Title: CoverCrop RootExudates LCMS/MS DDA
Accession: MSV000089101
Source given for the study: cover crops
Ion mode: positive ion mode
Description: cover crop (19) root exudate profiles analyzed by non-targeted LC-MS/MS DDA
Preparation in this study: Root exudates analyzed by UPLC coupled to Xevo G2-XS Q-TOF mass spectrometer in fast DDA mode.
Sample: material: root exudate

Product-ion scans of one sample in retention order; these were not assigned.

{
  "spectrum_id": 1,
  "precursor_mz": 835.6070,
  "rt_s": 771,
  "mz_values": [835.614,713.442,706.306,702.509,649.407,648.424,579.343,513.384,462.346,458.306,439.271,435.202,413.409,356.072,316.716,283.048,273.110,252.191,249.107,175.970,174.123,88.064],
  "intensity_values": [1.000,0.143,0.061,0.106,0.101,0.114,0.074,0.072,0.064,0.080,0.064,0.077,0.093,0.069,0.210,0.074,0.074,0.114,0.149,0.088,0.080,0.088]
}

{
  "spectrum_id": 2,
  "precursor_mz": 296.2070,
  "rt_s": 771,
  "mz_values": [282.126,281.224,281.057,267.113,266.115,266.105,253.107,251.165,249.086,235.163,229.214,224.147,224.140,214.170,198.130,196.992,158.158,151.110,144.081,137.091,131.090,105.068],
  "intensity_values": [1.000,0.293,0.415,0.280,0.630,0.244,0.244,0.488,0.329,0.317,0.293,0.699,0.758,0.500,0.390,0.232,0.256,0.293,0.293,0.232,0.244,0.244]
}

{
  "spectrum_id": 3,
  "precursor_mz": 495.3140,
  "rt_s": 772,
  "mz_values": [465.269,455.334,449.095,430.879,409.263,378.262,341.315,325.092,311.054,304.164,297.160,280.120,267.952,254.156,231.210,231.104,177.111,148.052,135.122,133.087,121.106,105.067],
  "intensity_values": [0.719,0.386,0.439,0.544,0.421,0.369,0.369,0.667,0.351,0.456,0.579,0.404,0.456,0.526,0.369,0.369,0.421,0.509,0.456,1.000,0.421,0.491]
}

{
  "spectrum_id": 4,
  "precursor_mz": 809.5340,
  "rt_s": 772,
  "mz_values": [809.544,791.622,791.383,773.525,749.284,732.765,698.358,694.937,690.058,684.836,660.676,650.354,621.389,602.788,588.187,492.326,465.016,446.194,412.309,316.139,221.117,160.080],
  "intensity_values": [1.000,0.023,0.020,0.019,0.027,0.019,0.027,0.026,0.057,0.020,0.020,0.025,0.019,0.027,0.027,0.028,0.020,0.026,0.019,0.026,0.054,0.020]
}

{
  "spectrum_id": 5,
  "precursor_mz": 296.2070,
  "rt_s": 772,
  "mz_values": [281.228,281.140,279.229,267.196,266.198,256.271,255.110,253.190,252.174,239.168,238.163,237.217,226.167,224.150,212.138,209.131,207.984,200.156,184.113,163.073,119.091,98.071],
  "intensity_values": [0.660,0.319,0.298,0.447,0.255,0.990,0.447,0.319,0.255,1.000,0.255,0.373,0.383,0.394,0.404,0.404,0.319,0.255,0.404,0.447,0.362,0.245]
}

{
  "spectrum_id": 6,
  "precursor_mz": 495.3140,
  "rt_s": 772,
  "mz_values": [455.352,455.328,454.082,427.313,415.329,398.306,370.159,355.122,354.047,353.207,301.217,271.101,240.202,223.218,204.180,195.107,189.019,175.083,149.137,133.087,112.113,101.974],
  "intensity_values": [0.338,0.394,0.338,0.296,0.535,0.521,0.296,0.310,0.296,0.338,0.437,0.394,0.423,0.507,0.352,0.423,0.352,0.282,0.338,1.000,0.282,0.282]
}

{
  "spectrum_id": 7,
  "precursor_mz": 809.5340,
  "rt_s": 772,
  "mz_values": [809.546,792.542,769.455,735.369,704.499,699.339,653.324,649.348,642.922,642.410,629.516,620.914,611.817,542.113,469.300,450.162,433.283,423.190,378.023,273.131,237.107,231.158],
  "intensity_values": [1.000,0.018,0.018,0.019,0.020,0.018,0.030,0.018,0.018,0.018,0.017,0.026,0.035,0.016,0.023,0.028,0.016,0.016,0.016,0.020,0.019,0.017]
}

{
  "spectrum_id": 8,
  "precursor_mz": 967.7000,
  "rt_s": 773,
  "mz_values": [967.688,935.486,905.715,904.268,860.442,799.320,769.229,668.776,664.379,641.446,540.477,520.264,498.150,496.078,423.193,402.989],
  "intensity_values": [1.000,0.013,0.018,0.019,0.013,0.029,0.016,0.022,0.015,0.016,0.015,0.035,0.036,0.017,0.019,0.015]
}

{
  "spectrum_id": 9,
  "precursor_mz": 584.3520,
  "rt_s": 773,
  "mz_values": [567.451,561.337,560.769,557.002,556.373,555.313,553.135,540.396,527.386,500.140,353.280,309.194,241.043,235.169,235.137,205.141,174.128,158.001,133.097,133.084,131.087,121.101],
  "intensity_values": [0.305,0.280,0.305,0.646,0.341,0.317,0.329,0.732,0.463,0.268,0.305,0.280,0.293,0.415,0.561,0.415,0.537,0.256,1.000,0.549,0.293,0.427]
}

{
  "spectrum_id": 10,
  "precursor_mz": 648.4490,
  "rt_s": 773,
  "mz_values": [648.459,635.383,626.740,618.916,563.432,550.499,544.388,532.359,451.141,448.395,403.016,355.075,345.165,248.742,221.135,210.123,178.142,175.140,137.102,118.090,103.104,101.066],
  "intensity_values": [1.000,0.358,0.418,0.418,0.373,0.552,0.328,0.463,0.313,0.313,0.373,0.328,0.463,0.672,0.328,0.299,0.299,0.552,0.403,0.313,0.299,0.970]
}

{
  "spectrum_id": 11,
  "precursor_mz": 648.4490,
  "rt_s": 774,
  "mz_values": [630.470,618.297,602.423,571.432,569.299,540.747,532.358,487.243,438.366,363.120,348.229,311.161,309.225,239.146,233.178,211.110,175.136,157.128,144.985,115.075,108.088,89.062],
  "intensity_values": [0.247,0.306,1.000,0.341,0.353,0.388,0.447,0.459,0.294,0.271,0.329,0.400,0.294,0.247,0.294,0.529,0.235,0.600,0.306,0.282,0.282,0.235]
}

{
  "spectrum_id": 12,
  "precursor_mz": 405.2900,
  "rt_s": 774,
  "mz_values": [355.337,271.252,247.188,247.155,241.197,236.173,223.076,217.193,208.139,205.206,191.092,163.154,161.137,155.053,149.134,149.041,137.051,133.098,124.120,119.052,95.084,85.101],
  "intensity_values": [0.509,0.610,0.390,0.441,0.441,0.356,0.457,0.356,0.610,0.830,0.949,0.390,0.474,0.457,0.661,0.356,0.644,0.356,0.491,0.373,0.407,1.000]
}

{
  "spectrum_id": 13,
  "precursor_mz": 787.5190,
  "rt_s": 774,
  "mz_values": [787.529,772.761,743.508,662.076,650.586,616.596,611.677,611.314,604.361,560.246,554.877,543.897,529.370,519.362,480.199,479.371,397.297,369.379,271.259,231.070,175.138,101.097],
  "intensity_values": [1.000,0.016,0.044,0.012,0.012,0.012,0.043,0.021,0.012,0.019,0.024,0.013,0.016,0.015,0.024,0.016,0.012,0.021,0.066,0.027,0.018,0.020]
}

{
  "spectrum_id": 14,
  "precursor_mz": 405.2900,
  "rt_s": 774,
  "mz_values": [387.287,359.145,346.104,309.229,303.222,263.127,259.240,254.213,247.245,241.162,229.193,215.014,202.172,189.183,189.165,177.077,169.094,163.156,151.153,149.022,135.116,105.073],
  "intensity_values": [0.417,0.367,0.450,0.433,0.350,0.533,0.883,0.350,0.367,0.367,0.417,0.417,0.583,1.000,0.333,0.683,0.350,0.450,0.550,0.467,0.550,0.333]
}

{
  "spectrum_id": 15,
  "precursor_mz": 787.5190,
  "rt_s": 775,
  "mz_values": [787.519,758.429,747.951,742.458,648.743,612.400,603.540,583.680,533.180,505.283,494.339,458.293,439.916,418.376,346.218,316.285,305.198,303.136,278.175,272.271,270.198,229.034],
  "intensity_values": [1.000,0.022,0.023,0.022,0.022,0.033,0.022,0.024,0.020,0.046,0.027,0.049,0.021,0.020,0.020,0.019,0.021,0.019,0.020,0.041,0.038,0.020]
}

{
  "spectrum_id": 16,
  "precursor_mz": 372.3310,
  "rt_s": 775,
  "mz_values": [372.335,358.223,356.216,331.116,286.253,283.257,271.154,259.221,257.138,240.044,219.179,210.163,201.157,201.063,177.167,165.045,144.097,143.080,137.018,133.069,95.064,69.074],
  "intensity_values": [0.926,0.432,0.506,0.333,0.259,0.259,0.333,0.296,0.284,0.383,1.000,0.296,0.272,0.284,0.321,0.481,0.247,0.247,0.309,0.272,0.309,0.296]
}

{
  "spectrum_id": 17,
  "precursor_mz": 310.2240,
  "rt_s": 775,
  "mz_values": [308.247,295.225,267.212,267.037,266.107,255.210,253.027,235.073,225.155,223.060,199.135,197.124,197.049,196.122,196.108,186.122,184.107,172.091,157.090,125.025,83.096,71.089],
  "intensity_values": [0.424,0.263,0.414,0.374,0.293,0.283,1.000,0.333,0.606,0.323,0.263,0.475,0.343,0.364,0.445,0.465,0.253,0.343,0.263,0.313,0.394,0.253]
}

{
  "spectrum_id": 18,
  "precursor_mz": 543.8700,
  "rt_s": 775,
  "mz_values": [534.091,515.159,510.352,502.870,497.366,480.405,402.975,362.155,303.241,291.115,284.186,266.149,233.193,216.128,151.115,100.122],
  "intensity_values": [0.277,0.277,0.385,0.446,0.277,0.292,0.385,0.277,0.308,0.385,0.292,0.277,0.338,0.277,0.277,1.000]
}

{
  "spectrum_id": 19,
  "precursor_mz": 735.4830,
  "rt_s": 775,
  "mz_values": [735.493,689.235,676.399,639.962,608.921,586.241,584.369,559.345,532.339,514.462,510.060,447.300,443.261,421.224,381.231,377.268,277.009,257.110,229.136,175.150,146.069,144.078],
  "intensity_values": [1.000,0.048,0.050,0.096,0.046,0.068,0.062,0.040,0.044,0.040,0.050,0.040,0.040,0.044,0.046,0.056,0.060,0.042,0.038,0.042,0.040,0.050]
}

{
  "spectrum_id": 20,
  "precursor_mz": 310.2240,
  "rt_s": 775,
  "mz_values": [310.227,280.125,270.293,270.283,268.275,266.196,250.151,240.140,238.171,237.265,236.065,225.160,224.150,215.177,181.084,157.100,111.119,109.102,97.112,97.100,83.087,81.076],
  "intensity_values": [1.000,0.373,0.906,0.320,0.443,0.652,0.268,0.268,0.402,0.280,0.280,0.280,0.489,0.640,0.314,0.408,0.594,0.314,0.454,0.571,0.501,0.431]
}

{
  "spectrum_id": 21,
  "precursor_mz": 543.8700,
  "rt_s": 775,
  "mz_values": [503.391,498.393,486.176,483.457,472.340,463.176,435.214,431.784,352.215,345.163,331.000,303.201,303.008,227.146,220.104,191.181,168.097,167.103,138.904,133.085,108.099],
  "intensity_values": [0.405,0.937,0.240,1.000,0.506,0.240,0.392,0.228,0.304,0.253,0.291,0.354,0.354,0.240,0.570,0.228,0.240,0.430,0.304,0.266,0.228]
}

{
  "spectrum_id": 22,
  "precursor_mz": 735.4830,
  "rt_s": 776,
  "mz_values": [735.474,712.463,708.127,699.479,690.441,658.316,651.547,647.450,615.396,611.203,559.327,495.406,442.306,434.291,416.273,403.764,317.140,305.245,207.141,123.080,115.112,99.082],
  "intensity_values": [1.000,0.087,0.204,0.171,0.092,0.083,0.096,0.108,0.125,0.100,0.150,0.138,0.096,0.150,0.183,0.092,0.158,0.325,0.113,0.100,0.096,0.150]
}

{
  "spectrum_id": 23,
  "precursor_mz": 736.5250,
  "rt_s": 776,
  "mz_values": [736.535,698.738,664.429,662.427,658.306,601.390,599.303,582.541,555.508,545.319,520.497,502.187,495.160,489.160,482.286,480.178,398.136,351.106,299.823,245.136,181.123,168.971],
  "intensity_values": [1.000,0.018,0.029,0.047,0.022,0.019,0.029,0.019,0.025,0.017,0.021,0.020,0.024,0.027,0.029,0.018,0.073,0.023,0.022,0.020,0.019,0.016]
}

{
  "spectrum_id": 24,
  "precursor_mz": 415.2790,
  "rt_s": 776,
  "mz_values": [385.163,385.125,384.152,365.333,358.229,356.171,353.236,331.188,305.251,273.090,233.139,230.213,225.166,177.075,176.061,175.062,167.099,161.044,137.103,123.122,85.100,80.948],
  "intensity_values": [1.000,0.361,0.692,0.376,0.376,0.451,0.677,0.632,0.406,0.346,0.346,0.466,0.361,0.361,0.361,0.466,0.858,0.602,0.466,0.406,0.436,0.346]
}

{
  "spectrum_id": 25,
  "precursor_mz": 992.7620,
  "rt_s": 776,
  "mz_values": [992.754,985.669,977.663,976.733,975.975,975.703,963.519,947.561,933.428,933.177,932.383,844.657,833.371,826.116,755.472,736.280,693.324,678.941,644.885,385.362,231.063,89.060],
  "intensity_values": [1.000,0.082,0.073,0.123,0.070,0.127,0.063,0.070,0.095,0.161,0.070,0.063,0.063,0.085,0.066,0.060,0.063,0.063,0.073,0.060,0.073,0.057]
}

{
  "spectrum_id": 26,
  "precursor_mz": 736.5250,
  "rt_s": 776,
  "mz_values": [719.364,715.217,703.775,678.430,654.981,654.614,651.391,634.366,595.479,593.372,578.354,565.475,491.267,452.125,317.231,311.096,251.169,228.211,196.050,173.156,160.072,152.114],
  "intensity_values": [0.518,0.428,0.428,0.357,0.357,0.446,0.446,0.589,0.536,1.000,0.518,0.428,0.357,0.339,0.446,0.375,0.553,0.339,0.375,0.696,0.768,0.357]
}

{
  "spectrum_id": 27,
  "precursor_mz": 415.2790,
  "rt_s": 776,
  "mz_values": [385.168,385.149,383.155,375.271,358.259,355.255,312.128,273.174,259.156,258.141,247.159,235.161,231.124,217.105,207.120,172.102,143.091,135.117,119.082,117.066,102.053,99.048],
  "intensity_values": [0.595,0.541,0.406,0.486,0.581,0.595,1.000,0.392,0.365,0.757,0.351,0.365,0.500,0.892,0.392,0.365,0.392,0.338,0.486,0.378,1.000,0.338]
}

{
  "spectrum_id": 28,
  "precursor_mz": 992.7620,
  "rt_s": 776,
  "mz_values": [992.749,975.699,963.447,958.720,920.604,909.279,887.675,831.455,825.647,825.492,769.203,724.438,723.446,711.305,692.469,646.664,642.729,593.286,540.011,379.133,308.271,221.146],
  "intensity_values": [1.000,0.064,0.113,0.122,0.070,0.073,0.064,0.073,0.082,0.058,0.082,0.101,0.070,0.073,0.073,0.104,0.098,0.064,0.061,0.085,0.058,0.070]
}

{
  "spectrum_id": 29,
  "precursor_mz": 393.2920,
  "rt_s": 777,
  "mz_values": [353.363,352.359,351.139,343.333,308.090,270.282,270.273,230.209,217.196,207.125,194.205,163.151,149.136,133.098,123.121,122.105,112.118,111.110,109.108,109.100,91.055,81.071],
  "intensity_values": [0.145,1.000,0.135,0.425,0.215,0.592,0.475,0.145,0.479,0.183,0.318,0.221,0.291,0.248,0.188,0.167,0.162,0.172,0.231,0.238,0.140,0.533]
}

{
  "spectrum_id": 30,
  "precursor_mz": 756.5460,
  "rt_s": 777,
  "mz_values": [725.440,690.470,671.495,670.456,664.399,622.174,596.232,586.338,551.437,535.637,533.202,531.225,497.393,460.275,455.446,442.218,440.065,432.192,385.194,335.179,317.104,184.068],
  "intensity_values": [1.000,0.636,0.606,0.606,0.576,0.970,0.545,0.545,0.788,0.758,0.545,0.818,0.545,0.576,0.758,0.636,0.545,0.545,0.545,0.576,0.606,0.606]
}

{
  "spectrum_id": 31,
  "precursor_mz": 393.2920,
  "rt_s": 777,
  "mz_values": [375.306,352.371,352.356,343.357,343.324,343.057,333.170,287.269,274.267,270.283,249.254,219.213,203.185,178.060,165.163,163.150,150.023,147.120,109.103,98.109,95.083,83.086],
  "intensity_values": [0.071,0.212,0.329,0.068,0.074,0.091,0.109,0.159,0.150,1.000,0.068,0.079,0.106,0.071,0.112,0.271,0.112,0.135,0.481,0.103,0.122,0.118]
}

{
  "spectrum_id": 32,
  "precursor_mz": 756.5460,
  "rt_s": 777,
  "mz_values": [742.963,741.870,727.479,717.957,709.309,708.113,689.305,675.970,589.315,588.190,587.328,578.427,573.808,449.350,359.207,243.943,239.126,239.068,215.142,160.078,117.054,89.059],
  "intensity_values": [0.500,0.526,0.579,0.553,0.526,0.579,0.711,0.526,0.526,0.789,0.526,0.974,0.631,0.553,0.631,0.500,0.500,0.553,1.000,0.579,0.553,0.474]
}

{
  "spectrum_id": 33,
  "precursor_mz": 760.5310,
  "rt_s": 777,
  "mz_values": [760.538,751.538,739.354,707.645,607.259,578.423,573.010,546.868,485.289,482.107,447.216,435.138,424.238,306.211,273.216,189.115,184.076,175.135,173.115,160.075,142.063,117.095],
  "intensity_values": [1.000,0.033,0.032,0.026,0.028,0.027,0.024,0.021,0.027,0.020,0.050,0.023,0.050,0.020,0.044,0.034,0.037,0.021,0.023,0.027,0.023,0.029]
}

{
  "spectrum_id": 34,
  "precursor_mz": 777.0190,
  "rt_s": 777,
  "mz_values": [777.017,758.573,747.319,743.637,737.160,737.016,721.446,715.432,712.466,574.328,569.338,486.133,450.355,433.910,422.239,394.273,372.249,366.050,319.102,236.917,215.146,117.095],
  "intensity_values": [0.811,0.649,0.703,0.541,0.541,0.541,0.595,0.541,0.595,0.541,0.595,0.730,0.541,0.811,0.513,1.000,0.838,0.595,0.622,0.973,0.919,0.541]
}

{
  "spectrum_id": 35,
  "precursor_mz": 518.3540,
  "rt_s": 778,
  "mz_values": [518.356,488.828,477.355,477.337,474.329,473.329,473.311,449.258,418.262,417.260,417.243,363.222,361.192,358.894,357.206,320.127,318.127,305.134,237.119,126.970,121.070,89.000],
  "intensity_values": [0.125,0.104,0.061,0.065,0.074,0.096,0.113,0.061,0.377,1.000,0.185,0.041,0.793,0.043,0.098,0.041,0.041,0.078,0.039,0.041,0.051,0.047]
}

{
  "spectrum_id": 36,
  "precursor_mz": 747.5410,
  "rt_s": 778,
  "mz_values": [719.462,706.470,701.088,677.435,654.778,651.181,622.311,605.178,595.362,545.380,453.125,405.206,365.064,362.079,339.921,292.182,271.079,139.006,133.083,117.093,115.075,101.060],
  "intensity_values": [0.975,0.575,0.525,0.600,0.650,0.550,0.675,0.800,1.000,0.625,0.775,0.625,0.825,0.525,0.675,0.550,0.775,0.575,0.500,0.625,0.600,0.500]
}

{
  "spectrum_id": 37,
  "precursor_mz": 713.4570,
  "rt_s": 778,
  "mz_values": [701.009,696.465,696.422,671.467,671.439,670.968,583.414,545.316,507.895,475.230,417.291,381.063,379.076,362.296,303.194,296.296,258.057,251.169,248.157,239.126,147.065,117.101],
  "intensity_values": [0.406,0.406,0.304,0.333,1.000,0.710,0.710,0.811,0.782,0.333,0.985,0.406,0.406,0.377,1.000,0.304,0.333,0.333,0.406,0.333,0.406,0.348]
}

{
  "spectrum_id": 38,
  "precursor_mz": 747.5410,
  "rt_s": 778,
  "mz_values": [725.377,707.021,706.218,699.458,672.254,666.751,597.292,596.887,571.174,557.270,552.321,551.842,523.392,468.312,410.199,400.132,336.223,233.169,164.116,141.092,133.083,93.072],
  "intensity_values": [0.451,0.392,0.412,0.353,0.412,0.470,0.392,0.549,0.490,0.431,0.588,0.431,0.353,0.549,0.412,0.451,0.902,0.353,0.706,0.510,0.353,1.000]
}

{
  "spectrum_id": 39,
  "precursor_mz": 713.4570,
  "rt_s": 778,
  "mz_values": [695.380,694.769,684.410,682.398,654.485,653.408,620.685,587.439,585.149,583.311,563.300,545.342,545.315,544.430,495.286,323.845,273.164,231.165,205.075,175.111,133.054,115.111],
  "intensity_values": [0.369,0.369,0.308,0.323,0.292,0.292,0.292,0.338,0.308,0.292,0.292,0.585,0.708,1.000,0.508,0.354,0.308,0.385,0.308,0.354,0.292,0.323]
}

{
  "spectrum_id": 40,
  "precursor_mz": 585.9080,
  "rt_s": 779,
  "mz_values": [568.293,550.204,539.332,529.339,469.106,313.242,307.216,279.240,259.234,250.188,250.175,243.120,199.180,191.176,187.855,175.135,169.160,131.114],
  "intensity_values": [0.400,0.400,0.440,0.520,0.480,0.360,0.600,0.520,0.580,1.000,0.380,0.400,0.600,0.360,0.480,0.380,0.440,0.500]
}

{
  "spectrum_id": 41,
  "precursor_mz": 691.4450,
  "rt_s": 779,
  "mz_values": [691.444,673.565,652.387,646.386,635.638,631.551,608.238,604.426,555.005,549.854,537.414,531.346,529.675,525.837,523.457,505.308,471.315,415.267,398.131,385.236,382.111,219.058],
  "intensity_values": [1.000,0.053,0.094,0.071,0.058,0.053,0.068,0.066,0.061,0.066,0.051,0.066,0.132,0.129,0.051,0.086,0.137,0.063,0.051,0.066,0.051,0.053]
}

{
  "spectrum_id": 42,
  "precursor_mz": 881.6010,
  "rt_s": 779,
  "mz_values": [881.597,843.922,839.087,830.415,801.005,778.649,776.951,747.372,746.489,733.148,726.201,672.341,652.520,578.442,577.366,521.348,505.032,269.112,265.074,130.067,115.074,99.115],
  "intensity_values": [1.000,0.169,0.192,0.446,0.177,0.377,0.200,0.215,0.161,0.300,0.177,0.185,0.269,0.192,0.323,0.192,0.315,0.338,0.192,0.192,0.161,0.185]
}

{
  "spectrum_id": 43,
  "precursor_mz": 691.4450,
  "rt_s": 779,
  "mz_values": [691.445,683.325,613.330,593.418,591.458,556.389,549.315,509.354,464.263,454.422,426.209,407.028,379.188,325.884,320.190,319.110,305.243,274.071,249.105,205.095,136.125,93.076],
  "intensity_values": [1.000,0.228,0.136,0.097,0.111,0.102,0.097,0.131,0.116,0.107,0.184,0.116,0.116,0.276,0.111,0.102,0.160,0.111,0.213,0.136,0.160,0.107]
}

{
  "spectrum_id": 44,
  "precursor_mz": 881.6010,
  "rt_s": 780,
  "mz_values": [881.610,851.523,850.432,840.967,821.601,818.604,796.535,712.325,704.356,670.462,522.310,511.193,481.123,439.325,423.289,423.093,400.097,384.152,365.103,323.254,198.951,139.078],
  "intensity_values": [1.000,0.390,0.243,0.176,0.154,0.154,0.140,0.235,0.154,0.250,0.184,0.154,0.199,0.162,0.132,0.132,0.176,0.154,0.147,0.147,0.132,0.176]
}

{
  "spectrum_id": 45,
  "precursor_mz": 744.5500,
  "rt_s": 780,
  "mz_values": [743.032,727.567,726.506,613.150,608.855,569.540,569.523,568.530,551.533,550.530,550.508,538.506,470.311,407.116,325.338,306.322,301.138,269.817,244.232,197.115,117.844,100.085],
  "intensity_values": [0.026,0.059,0.024,0.029,0.023,0.231,0.152,1.000,0.358,0.761,0.428,0.021,0.020,0.021,0.043,0.022,0.021,0.023,0.128,0.021,0.021,0.020]
}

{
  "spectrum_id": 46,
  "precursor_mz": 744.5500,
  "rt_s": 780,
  "mz_values": [727.634,727.553,702.452,683.396,569.553,569.529,568.535,551.530,550.535,550.518,531.744,471.293,423.044,411.255,394.183,393.267,355.245,324.322,306.325,245.240,175.135,139.074],
  "intensity_values": [0.039,0.049,0.030,0.028,0.091,0.221,1.000,0.688,0.302,0.977,0.033,0.035,0.029,0.034,0.035,0.030,0.040,0.060,0.051,0.036,0.035,0.027]
}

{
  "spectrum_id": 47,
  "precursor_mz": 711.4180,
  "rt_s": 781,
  "mz_values": [670.474,667.532,655.379,605.375,582.021,487.198,471.317,395.240,383.175,371.244,344.278,273.177,263.144,255.062,252.161,219.126,206.140,177.115,177.105,158.131,135.085,133.085],
  "intensity_values": [0.483,0.367,0.716,0.550,0.550,0.350,0.667,0.400,0.450,0.333,0.783,0.400,0.333,0.467,0.433,0.350,0.383,0.750,0.573,0.550,0.417,1.000]
}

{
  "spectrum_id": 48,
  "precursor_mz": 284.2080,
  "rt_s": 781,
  "mz_values": [284.204,258.121,257.018,256.146,214.084,200.134,199.156,199.139,199.130,198.130,185.116,171.101,149.058,149.051,95.085,69.078],
  "intensity_values": [0.089,0.089,0.089,0.089,0.103,0.138,0.177,0.443,0.305,1.000,0.167,0.217,0.106,0.089,0.158,0.138]
}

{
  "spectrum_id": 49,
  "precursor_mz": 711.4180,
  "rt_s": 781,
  "mz_values": [711.424,681.357,639.802,639.332,621.474,601.057,570.362,569.318,540.953,512.107,401.153,397.292,341.342,245.203,211.129,196.145,193.120,177.121,177.112,133.087,111.122,79.060],
  "intensity_values": [1.000,0.030,0.033,0.043,0.027,0.029,0.030,0.052,0.031,0.034,0.033,0.029,0.029,0.074,0.030,0.038,0.029,0.031,0.027,0.068,0.050,0.039]
}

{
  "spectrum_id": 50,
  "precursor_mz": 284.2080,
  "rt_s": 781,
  "mz_values": [270.122,256.101,221.140,203.107,200.143,199.149,199.136,199.122,198.138,198.129,173.144,173.133,135.119,120.060,109.068,91.052],
  "intensity_values": [0.131,0.105,0.109,0.087,0.235,0.456,0.402,0.102,0.330,1.000,0.096,0.105,0.078,0.096,0.253,0.078]
}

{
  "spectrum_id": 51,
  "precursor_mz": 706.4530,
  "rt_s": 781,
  "mz_values": [679.421,665.395,625.874,617.325,612.094,607.407,568.187,498.365,399.281,359.031,347.087,313.091,249.219,205.141,177.112,175.139,175.127,141.107,117.097,115.079,115.071,101.060],
  "intensity_values": [1.000,0.732,0.488,0.537,0.488,0.488,0.610,0.512,0.488,0.488,0.512,0.512,0.439,0.805,0.463,0.610,0.439,0.488,0.756,0.439,0.439,0.756]
}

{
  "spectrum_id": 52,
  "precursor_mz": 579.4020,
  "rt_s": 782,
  "mz_values": [534.291,526.361,519.831,409.472,409.315,409.301,395.288,392.301,391.276,381.263,375.241,340.863,338.356,277.125,250.892,239.865,176.145,173.132,173.022,157.124,137.038,117.090],
  "intensity_values": [0.208,0.257,0.465,0.218,0.505,1.000,0.406,0.307,0.643,0.445,0.267,0.228,0.594,0.228,0.208,0.238,0.198,0.218,0.238,0.307,0.198,0.267]
}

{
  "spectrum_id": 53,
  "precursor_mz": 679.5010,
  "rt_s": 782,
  "mz_values": [668.699,659.405,657.416,642.219,640.061,580.391,547.232,449.325,426.054,352.184,327.225,296.153,279.239,210.138,203.175,203.155,195.177,188.115,160.052,147.106,101.060,59.049],
  "intensity_values": [0.352,0.630,0.444,0.444,0.352,0.371,0.389,1.000,0.444,0.371,0.333,0.482,0.371,0.333,0.333,0.389,0.371,0.352,0.389,0.333,0.371,0.407]
}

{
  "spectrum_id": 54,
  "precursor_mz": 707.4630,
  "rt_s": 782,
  "mz_values": [707.456,699.453,694.168,663.446,646.249,641.180,629.401,616.402,565.417,565.341,558.434,491.374,452.328,451.242,370.234,348.989,311.211,233.177,228.132,205.142,176.121,134.097],
  "intensity_values": [1.000,0.105,0.100,0.105,0.100,0.100,0.100,0.114,0.114,0.114,0.114,0.100,0.109,0.105,0.109,0.100,0.114,0.143,0.114,0.095,0.162,0.167]
}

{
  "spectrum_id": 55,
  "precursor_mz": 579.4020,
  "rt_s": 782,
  "mz_values": [539.325,457.450,439.109,427.237,424.314,409.285,396.243,391.276,381.274,381.257,377.890,325.281,323.299,257.107,240.165,233.173,208.038,205.125,175.135,157.100,133.088,117.098],
  "intensity_values": [0.217,0.194,0.287,0.233,0.194,0.676,0.280,0.505,1.000,0.266,0.435,0.194,0.311,0.163,0.163,0.241,0.249,0.233,0.171,0.163,0.225,0.450]
}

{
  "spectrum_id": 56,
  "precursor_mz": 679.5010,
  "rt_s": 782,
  "mz_values": [679.510,644.765,644.486,643.504,623.319,622.424,574.252,560.501,552.384,542.406,439.259,397.310,387.070,342.143,312.326,297.218,282.219,253.151,160.079,149.127,115.075,81.065],
  "intensity_values": [1.000,0.042,0.031,0.026,0.026,0.026,0.037,0.024,0.024,0.026,0.031,0.039,0.028,0.048,0.033,0.024,0.032,0.026,0.023,0.039,0.023,0.023]
}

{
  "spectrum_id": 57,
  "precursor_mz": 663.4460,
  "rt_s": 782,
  "mz_values": [652.607,605.435,583.497,555.678,547.517,542.240,519.372,495.273,485.103,408.106,363.061,358.312,267.173,265.142,260.174,255.158,223.992,210.142,179.187,157.126,147.011,59.054],
  "intensity_values": [0.791,0.465,0.419,0.535,0.419,0.861,0.675,0.558,0.605,0.465,1.000,0.581,0.512,0.465,0.419,0.419,0.419,0.488,0.814,0.419,0.837,0.768]
}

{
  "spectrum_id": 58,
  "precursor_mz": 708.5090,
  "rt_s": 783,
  "mz_values": [664.469,660.504,645.498,496.287,490.264,452.222,398.237,386.230,294.233,276.249,260.839,233.189,209.134,199.125,175.128,173.119,166.971,140.108,133.092,117.092,115.071,113.065],
  "intensity_values": [0.309,0.257,0.206,0.206,0.257,0.206,0.216,0.206,0.237,0.247,0.206,0.267,0.216,0.247,0.226,0.340,0.216,0.679,0.247,1.000,0.257,0.906]
}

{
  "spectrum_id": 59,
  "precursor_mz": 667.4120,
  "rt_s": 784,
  "mz_values": [636.377,623.484,606.268,606.258,580.482,579.372,524.363,509.430,497.130,447.285,392.230,390.221,389.296,389.251,338.211,337.319,329.260,272.709,222.080,215.169,157.104,117.094],
  "intensity_values": [0.351,0.312,0.286,0.690,0.299,0.312,0.364,0.571,0.429,0.520,0.325,0.286,0.299,0.429,0.637,0.546,0.364,0.312,0.364,0.273,1.000,0.403]
}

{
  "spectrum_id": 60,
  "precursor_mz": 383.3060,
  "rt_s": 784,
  "mz_values": [367.245,366.298,351.175,316.104,293.736,281.140,273.119,261.147,253.104,225.114,220.090,219.132,189.134,163.152,161.003,151.149,135.117,125.129,105.030,91.023,83.090,55.052],
  "intensity_values": [0.281,0.415,0.281,0.415,0.329,0.342,0.305,0.256,0.293,0.305,0.244,0.305,0.317,0.500,0.281,0.573,0.244,1.000,0.244,0.342,0.549,0.268]
}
